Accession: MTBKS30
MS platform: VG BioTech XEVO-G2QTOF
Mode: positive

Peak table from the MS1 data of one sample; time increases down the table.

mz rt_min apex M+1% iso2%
142.960 0.47 3.1e2 - -
184.984 0.48 3.3e2 - -
158.002 0.49 3.6e2 - -
118.942 0.50 4.5e2 - -
182.985 0.51 5.3e2 - -
163.939 0.51 3.2e2 - -
143.958 0.53 4.0e2 - -
159.968 0.53 3.3e2 - -
158.005 0.57 3.2e2 - -
163.938 0.60 4.0e2 8 -
143.960 0.60 3.9e2 - -
117.935 0.61 3.6e2 - -
163.939 0.62 3.8e2 - -
143.957 0.63 3.2e2 - -
118.942 0.64 3.4e2 - -
113.960 0.64 3.8e2 - -
113.964 0.67 4.5e2 - -
182.985 0.69 3.3e2 - -
112.007 0.70 6.7e2 - -
135.946 0.70 3.1e2 - -
296.945 0.72 5.8e2 - -
526.898 0.72 4.8e2 - -
413.862 0.72 3.5e2 - -
227.979 0.72 3.2e2 - -
468.905 0.72 3.2e2 - -
288.956 0.72 4.7e2 28 -
452.893 0.72 4.6e2 - -
219.983 0.73 7.3e2 - -
584.880 0.73 6.5e2 - -
157.014 0.73 6.4e2 - -
287.959 0.73 6.0e2 - -
813.846 0.73 3.1e2 - -
612.898 0.73 6.1e2 - -
271.945 0.73 5.2e2 - -
266.016 0.73 4.2e2 - -
316.951 0.73 4.2e2 - -
315.951 0.73 3.6e2 - -
413.867 0.73 5.1e2 - -
272.944 0.73 3.6e2 - -
413.874 0.73 6.8e2 - -
868.841 0.74 5.3e2 - -
469.919 0.74 3.9e2 - -
309.972 0.74 4.5e2 - -
94.546 0.74 3.8e2 - -
753.873 0.74 3.7e2 - -
123.040 0.74 3.5e2 - -
612.909 0.74 3.5e2 - -
528.905 0.74 5.0e2 - -
240.950 0.74 4.5e2 - -
267.016 0.74 3.9e2 - -
697.865 0.74 3.5e2 - -
288.959 0.74 7.4e2 - -
100.024 0.74 4.7e2 - -
425.955 0.74 3.7e2 - -
413.919 0.75 6.3e2 - -
74.032 0.75 4.3e2 - -
727.878 0.75 3.3e2 56 -
337.968 0.75 3.3e2 - -
741.863 0.75 3.2e2 - -
914.326 0.75 3.8e2 - -
500.910 0.75 3.5e2 - -
856.342 0.75 3.2e2 - -
228.969 0.75 7.0e2 - -
644.875 0.75 6.8e2 - -
468.913 0.75 6.2e2 - -
614.888 0.75 5.1e2 - -
725.879 0.75 3.4e2 - -
387.926 0.75 3.2e2 - -
755.858 0.75 6.5e2 - -
113.009 0.75 5.8e2 - -
811.859 0.75 5.1e2 63 -
538.889 0.75 4.7e2 - -
266.015 0.75 4.4e2 - -
813.848 0.75 4.1e2 - -
752.870 0.75 3.6e2 - -
925.835 0.75 3.4e2 64 -
927.827 0.75 3.3e2 - -
584.391 0.75 3.1e2 - -
1097.818 0.75 3.1e2 - -
610.872 0.75 7.0e2 - -
423.955 0.75 5.6e2 - -
854.843 0.75 3.5e2 - -
728.860 0.75 3.5e2 - -
158.012 0.76 6.9e2 - -
470.913 0.76 6.2e2 43 -
698.871 0.76 5.4e2 - -
586.894 0.76 5.1e2 - -
585.907 0.76 4.9e2 - -
698.370 0.76 3.8e2 - -
539.898 0.76 3.8e2 - -
783.364 0.76 3.2e2 - -
288.956 0.76 7.0e2 - -
756.850 0.76 5.4e2 - -
696.871 0.76 4.6e2 111 -
469.914 0.76 4.4e2 - -
798.358 0.76 3.2e2 - -
227.985 0.76 9.0e2 - -
869.842 0.76 8.9e2 - -
644.881 0.76 7.6e2 - -
496.899 0.76 6.1e2 - -
